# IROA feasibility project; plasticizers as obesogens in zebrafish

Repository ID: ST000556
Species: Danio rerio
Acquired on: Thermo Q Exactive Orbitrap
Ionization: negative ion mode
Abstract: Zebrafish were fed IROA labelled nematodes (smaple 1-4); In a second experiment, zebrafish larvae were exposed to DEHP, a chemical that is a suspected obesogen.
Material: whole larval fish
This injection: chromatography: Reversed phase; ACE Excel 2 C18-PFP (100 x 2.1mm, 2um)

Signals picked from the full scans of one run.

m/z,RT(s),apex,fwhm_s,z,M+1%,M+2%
320.885,36,3.0e4,3,-,-,-
426.879,36,2.9e4,2,-,-,-
244.892,36,2.9e4,3,-,-,-
275.908,36,2.7e4,2,-,-,-
336.883,36,2.7e4,2,-,-,-
421.889,36,2.7e4,2,-,-,-
276.915,36,2.6e4,2,-,-,-
204.907,36,2.5e4,2,-,-,-
244.925,36,2.4e4,1,-,-,-
552.851,36,2.4e4,2,-,-,-
178.864,37,9.8e4,3,-,-,-
294.884,37,4.8e4,2,-,-,-
330.893,37,3.0e4,3,-,-,-
376.895,37,2.9e4,1,-,-,-
188.894,37,2.8e4,1,-,-,-
415.866,37,2.5e4,1,-,-,-
217.962,37,2.5e4,3,-,-,-
509.889,37,2.4e4,3,-,-,-
194.878,37,2.3e4,3,-,-,-
276.891,37,2.3e4,3,-,-,-
471.906,37,1.9e4,2,-,-,-
134.875,37,1.3e5,3,-,-,-
182.860,37,7.6e4,3,-,-,-
166.924,37,7.2e4,4,-,-,-
222.947,37,5.7e4,7,-,-,-
147.964,37,3.0e4,3,-,-,-
352.930,37,2.5e4,2,-,-,-
161.948,37,2.2e4,2,-,-,-
180.862,37,1.2e5,3,-,-,-
208.917,37,4.4e4,4,-,-,-
136.932,37,3.6e4,4,-,-,-
176.826,37,3.0e4,1,-,-,-
280.921,37,2.8e4,3,-,-,-
168.912,37,2.3e4,3,-,-,-
124.983,37,2.1e4,2,-,-,-
113.035,37,1.9e4,2,-,-,-
217.809,37,1.2e5,1,-,-,-
215.811,37,1.1e5,1,-,-,-
219.808,37,9.9e4,1,-,-,-
214.810,37,9.6e4,1,-,-,-
182.849,37,8.7e4,2,-,-,-
372.902,37,8.0e4,3,-,-,-
354.908,37,6.6e4,4,1,15,-
136.863,37,5.9e4,2,-,-,-
88.899,37,5.8e4,2,-,-,-
222.805,37,5.6e4,2,-,-,-
228.839,37,5.6e4,2,-,-,-
230.955,37,4.9e4,3,-,-,-
370.885,37,4.4e4,2,-,-,-
232.974,37,3.6e4,1,-,-,-
357.926,37,2.2e4,2,-,-,-
368.870,37,1.8e4,1,-,-,-
154.974,37,1.1e5,1,-,-,-
184.849,37,9.0e4,2,-,-,-
222.935,37,8.8e4,2,-,-,-
89.075,37,7.3e4,2,-,-,-
275.056,37,7.3e4,1,-,-,-
186.846,37,6.3e4,2,-,-,-
259.078,37,6.2e4,1,-,-,-
180.849,37,5.1e4,2,-,-,-
181.850,37,4.6e4,2,-,-,-
88.901,37,4.2e4,2,-,-,-
183.850,37,4.2e4,1,-,-,-
230.836,37,4.0e4,1,-,-,-
268.940,37,3.8e4,1,-,-,-
188.913,37,3.7e4,2,-,-,-
227.839,37,3.4e4,1,-,-,-
204.980,37,2.7e4,2,-,-,-
185.847,37,2.4e4,1,-,-,-
227.967,38,9.1e4,1,-,-,-
284.918,38,9.1e4,1,-,-,-
292.937,38,8.3e4,1,-,-,-
328.907,38,5.3e4,1,-,-,-
343.044,38,4.5e4,1,-,-,-
327.065,38,4.1e4,1,-,-,-
286.934,38,4.0e4,2,-,-,-
232.914,38,2.8e4,1,-,-,-
132.995,38,2.8e4,1,-,-,-
144.975,38,2.6e4,1,-,-,-
330.924,38,2.4e4,1,-,-,-
131.082,38,2.4e4,1,-,-,-
145.098,38,1.4e5,2,1,5,-
376.902,38,1.0e5,1,-,-,-
123.902,38,9.9e4,1,-,-,-
360.925,38,8.4e4,1,-,-,-
411.031,38,3.3e4,1,-,-,-
148.955,38,2.8e4,1,-,-,-
171.002,38,2.7e4,1,-,-,-
492.903,38,2.7e4,1,-,-,-
148.944,38,2.5e4,1,-,-,-
642.853,38,2.4e4,1,-,-,-
238.912,38,2.4e4,1,-,-,-
514.896,38,1.1e5,1,-,-,-
340.936,38,8.4e4,3,-,-,-
146.946,38,8.0e4,1,-,-,-
430.927,38,7.6e4,1,-,-,-
444.890,38,7.6e4,1,-,-,-
582.884,38,7.3e4,1,-,-,-
125.900,38,6.2e4,1,-,-,-
650.875,38,5.6e4,1,-,-,-
97.004,38,5.5e4,1,-,-,-
374.910,38,5.3e4,1,-,-,-
199.070,38,4.6e4,1,-,-,-
138.964,38,4.4e4,1,-,-,-
512.879,38,4.4e4,1,-,-,-
164.991,38,4.3e4,1,-,-,-
304.904,38,4.0e4,3,-,-,-
498.915,38,4.0e4,1,-,-,-
236.916,38,3.6e4,1,-,-,-
566.901,38,3.5e4,1,-,-,-
100.985,38,3.4e4,2,-,-,-
551.006,38,2.3e4,1,-,-,-
347.044,38,2.0e4,1,-,-,-
238.931,38,1.1e5,4,-,-,-
580.868,38,6.3e4,1,-,-,-
244.929,38,4.8e4,3,-,-,-
292.951,38,4.2e4,3,-,-,-
336.941,38,4.0e4,1,-,-,-
483.020,38,2.7e4,1,-,-,-
167.991,38,2.6e4,3,-,-,-
322.914,38,2.4e4,1,-,-,-
470.925,38,2.2e4,2,-,-,-
291.938,38,2.2e4,3,-,-,-
99.020,38,1.9e4,2,-,-,-
417.048,39,1.4e5,2,-,-,-
281.074,39,1.2e5,2,-,-,-
485.036,39,1.1e5,2,-,-,-
114.936,39,1.0e5,2,-,-,-
553.022,39,9.6e4,2,1,11,-
621.008,39,8.7e4,2,-,-,-
446.875,39,7.8e4,3,-,-,-
490.865,39,5.6e4,3,-,-,-
514.860,39,5.5e4,2,-,-,-
199.981,39,5.1e4,3,-,-,-
116.934,39,5.1e4,2,-,-,-
211.981,39,5.0e4,4,-,-,-
760.853,39,4.8e4,2,-,-,-
568.996,39,3.8e4,2,-,-,-
824.969,39,3.4e4,1,-,-,-
326.904,39,2.5e4,1,-,-,-
250.942,39,1.9e4,3,-,-,-
792.856,39,1.3e5,2,-,-,-
516.878,39,1.0e5,3,-,-,-
722.860,39,9.2e4,2,1,29,-
584.866,39,9.1e4,2,1,28,-
860.844,39,8.7e4,1,-,-,-
688.999,39,7.7e4,1,-,-,-
652.852,39,6.2e4,2,-,-,-
172.970,39,5.6e4,4,-,-,-
649.880,39,5.4e4,2,-,-,-
790.849,39,5.1e4,2,-,-,-
758.870,39,3.3e4,1,-,-,-
840.951,39,3.1e4,1,-,-,-
445.869,39,2.7e4,1,-,-,-
733.359,39,2.1e4,1,-,-,-
654.867,39,1.1e5,2,-,-,-
396.878,39,7.4e4,3,-,-,-
600.839,39,6.9e4,2,-,-,-
800.846,39,6.4e4,1,-,-,-
834.841,39,6.4e4,1,-,-,-
442.893,39,6.3e4,2,-,-,-
140.980,39,5.5e4,3,-,-,-
155.991,39,5.4e4,3,-,-,-
636.985,39,5.3e4,2,-,-,-
842.829,39,5.0e4,1,-,-,-
928.837,39,4.8e4,2,-,-,-
356.907,39,4.7e4,3,-,-,-
558.879,39,4.4e4,2,-,-,-
706.854,39,4.4e4,1,-,-,-
720.846,39,4.1e4,2,-,-,-
788.826,39,4.0e4,2,-,-,-
433.022,39,3.8e4,2,-,-,-
582.849,39,3.5e4,1,-,-,-
129.976,39,3.1e4,3,-,-,-
902.828,39,3.0e4,1,-,-,-
781.813,39,2.8e4,1,-,-,-
940.777,39,2.7e4,1,-,-,-
810.837,39,2.4e4,1,-,-,-
474.895,39,2.3e4,3,-,-,-
512.846,39,2.2e4,1,-,-,-
726.876,39,1.9e4,1,-,-,-
876.825,39,1.3e5,1,1,21,-
670.844,39,1.2e5,2,1,33,-
766.854,39,8.0e4,1,-,-,-
806.819,39,7.6e4,2,1,38,-
532.854,39,7.3e4,2,-,-,-
782.834,39,6.3e4,2,1,20,-
732.861,39,6.3e4,1,-,-,-
774.846,39,6.2e4,1,-,-,-
850.810,39,5.3e4,1,-,-,-
804.805,39,4.7e4,2,-,-,-
942.792,39,4.4e4,2,-,-,-
714.845,39,4.2e4,1,-,-,-
394.892,39,3.7e4,3,-,-,-
501.009,39,3.6e4,2,-,-,-
598.823,39,3.5e4,1,-,-,-
772.963,39,3.0e4,2,-,-,-
820.782,39,2.9e4,2,-,-,-
646.858,39,2.8e4,1,-,-,-
690.882,39,2.4e4,1,-,-,-
